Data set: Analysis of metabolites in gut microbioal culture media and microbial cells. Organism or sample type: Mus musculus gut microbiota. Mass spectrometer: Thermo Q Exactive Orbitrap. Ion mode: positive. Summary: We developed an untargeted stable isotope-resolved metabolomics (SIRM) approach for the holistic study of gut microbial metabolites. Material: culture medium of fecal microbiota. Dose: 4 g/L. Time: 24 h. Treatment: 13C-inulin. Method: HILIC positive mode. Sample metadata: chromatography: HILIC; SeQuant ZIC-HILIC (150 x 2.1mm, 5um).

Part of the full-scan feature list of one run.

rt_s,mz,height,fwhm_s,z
62,173.201,6.1e6,10,-
62,157.133,5.9e6,4,-
62,144.138,2.8e6,4,-
62,99.092,2.8e6,4,-
62,118.123,2.6e6,4,-
62,132.102,2.6e6,27,1
62,88.076,2.4e6,4,-
62,75.094,2.0e6,4,-
62,125.107,1.0e6,5,-
62,86.097,9.4e5,20,-
62,112.076,7.2e5,4,-
63,158.117,9.7e5,7,-
63,146.173,6.5e5,11,-
65,100.076,1.6e6,7,1
65,194.084,1.1e6,48,-
65,215.093,8.1e5,54,-
65,144.102,6.4e5,7,1
65,158.027,6.3e5,63,-
66,89.108,5.1e6,7,1
66,138.091,1.7e6,48,1
67,145.170,6.4e6,14,-
67,146.165,3.2e6,9,1
67,100.112,1.6e6,13,-
67,141.113,1.5e6,6,1
67,604.383,1.1e6,7,1
67,148.172,1.1e6,9,-
69,117.139,1.2e6,16,1
70,234.917,6.4e5,10,-
72,128.954,4.9e6,7,1
72,89.108,4.4e6,10,-
72,118.086,1.4e6,16,-
72,144.927,1.2e6,10,-
82,100.076,1.5e6,17,-
83,122.097,7.5e5,23,-
84,89.108,2.4e6,14,-
84,72.082,4.3e6,4,-
89,72.082,4.0e6,7,-
89,89.108,2.2e6,5,-
89,88.076,6.8e5,7,-
90,114.092,8.5e5,7,-
92,72.082,3.3e6,2,-
95,114.092,8.5e5,4,-
96,89.108,2.1e6,5,-
96,88.076,6.5e5,11,-
97,122.097,9.0e5,16,-
98,72.082,3.3e6,4,-
98,135.102,8.0e5,57,-
99,102.128,9.7e5,16,-
99,114.092,8.4e5,5,-
101,234.077,6.3e5,32,-
103,114.092,7.9e5,3,-
103,171.113,1.2e6,49,-
103,122.097,8.4e5,4,-
105,114.092,7.5e5,12,-
110,604.529,1.2e6,8,1
110,606.545,7.7e5,8,1
111,576.498,3.7e6,12,1
111,578.514,2.2e6,11,1
111,574.482,1.6e6,12,1
114,575.466,8.3e5,11,-
114,557.456,7.3e5,10,1
114,559.472,6.7e5,13,1
115,655.525,1.7e6,14,-
115,576.466,1.5e6,13,-
115,641.509,1.3e6,14,-
115,440.267,7.8e5,10,-
115,590.480,7.1e5,11,-
115,604.460,6.7e5,11,1
117,460.353,1.5e6,11,-
117,585.269,1.1e6,11,1
117,555.368,7.2e5,11,-
118,265.252,8.5e5,9,-
118,327.289,7.5e5,7,-
120,283.262,4.7e6,10,1
120,285.242,4.3e6,10,1
120,263.237,3.7e6,11,1
120,461.362,3.5e6,14,1
120,253.252,2.3e6,10,1
120,459.346,2.1e6,17,-
120,447.346,1.6e6,14,-
120,314.269,1.6e6,10,-
120,302.268,1.5e6,13,-
120,267.232,1.5e6,14,-
120,378.230,1.4e6,10,-
120,466.175,1.4e6,11,-
120,225.221,1.3e6,11,-
120,318.300,1.3e6,9,-
120,342.300,1.2e6,11,-
120,282.263,1.0e6,9,-
120,339.289,8.6e5,17,-
120,417.299,8.3e5,10,-
120,433.367,8.3e5,11,-
120,656.528,8.3e5,16,-
120,323.258,8.2e5,9,-
120,245.226,8.0e5,10,-
120,267.263,7.8e5,7,-
120,247.242,7.3e5,14,-
120,307.263,7.2e5,9,-
120,167.034,7.2e5,7,-
120,310.295,7.1e5,9,-
120,300.293,7.0e5,7,-
120,263.249,6.8e5,9,-
120,211.169,6.5e5,7,-
120,280.257,6.4e5,9,-
121,295.227,4.1e6,16,1
121,288.253,3.2e6,11,1
121,277.216,3.0e6,17,1
121,313.273,2.8e6,20,1
121,315.253,2.1e6,13,-
121,293.211,2.1e6,20,-
121,285.273,1.7e6,9,1
121,580.609,1.6e6,17,-
121,260.168,1.6e6,10,-
121,317.211,1.4e6,17,-
121,235.205,1.3e6,11,-
121,330.263,1.1e6,11,-
121,287.280,1.0e6,11,-
121,269.211,1.0e6,14,-
121,592.618,9.4e5,17,-
121,682.362,9.0e5,10,-
121,334.294,8.8e5,13,-
121,321.242,8.5e5,14,-
121,303.231,8.4e5,16,-
121,265.143,8.1e5,9,-
121,298.286,7.8e5,7,-
121,543.517,7.8e5,14,-
121,591.615,7.8e5,16,-
121,590.612,7.7e5,19,-
121,416.227,7.4e5,9,-
121,360.310,7.1e5,11,-
121,293.175,6.7e5,9,-
121,567.296,6.4e5,6,-
123,255.231,1.6e6,14,-
123,538.143,1.1e6,10,-
123,332.279,8.6e5,14,-
123,257.211,7.1e5,9,-
123,267.195,6.7e5,14,-
123,253.228,6.7e5,7,-
124,654.331,5.2e6,11,1
124,327.191,4.2e6,10,1
124,331.297,3.0e6,11,-
124,255.159,2.9e6,11,-
124,313.237,2.9e6,11,1
124,637.304,2.5e6,11,-
124,317.268,2.0e6,13,1
124,512.159,1.9e6,14,1
124,272.185,1.5e6,13,-
124,704.593,1.3e6,17,-
124,581.613,1.3e6,17,-
124,674.554,1.2e6,16,-
124,384.212,1.2e6,11,-
124,586.177,1.0e6,13,-
124,450.357,1.0e6,11,-
124,295.276,9.6e5,14,-
124,341.017,8.9e5,9,-
124,179.143,8.1e5,13,-
124,433.331,7.6e5,17,-
124,447.099,7.6e5,6,-
124,331.248,7.4e5,7,-
124,417.085,6.3e5,11,-
125,429.088,6.0e6,13,1
125,445.119,4.1e6,13,1
125,389.268,3.6e6,14,1
125,663.452,3.2e6,14,1
125,685.560,2.9e6,14,-
125,330.032,2.3e6,10,-
125,686.563,2.3e6,16,-
125,683.554,2.2e6,16,-
125,281.051,2.1e6,14,-
125,410.229,2.1e6,9,-
125,684.557,2.0e6,17,-
125,66.149,1.9e6,7,-
125,672.199,1.8e6,11,1
125,688.570,1.8e6,16,-
125,689.573,1.8e6,16,-
125,311.221,1.7e6,17,-
125,673.551,1.7e6,16,-
125,680.479,1.7e6,13,-
125,371.101,1.7e6,13,-
125,66.464,1.7e6,11,-
125,705.596,1.7e6,17,1
125,682.550,1.6e6,13,-
125,702.586,1.5e6,17,-
125,301.216,1.5e6,21,-
125,681.547,1.4e6,14,-
125,315.302,1.4e6,13,-
125,466.352,1.3e6,10,-
125,700.579,1.2e6,16,-
125,664.488,1.2e6,17,1
125,67.798,1.1e6,10,-
125,389.112,1.1e6,9,-
125,692.583,1.1e6,11,1
125,329.282,8.3e5,9,-
125,314.299,6.9e5,7,-
125,330.293,6.5e5,7,-
125,667.531,6.3e5,9,-
127,261.123,6.0e6,10,1
127,216.159,4.5e6,10,-
127,355.263,3.5e6,19,1
127,436.342,3.4e6,9,1
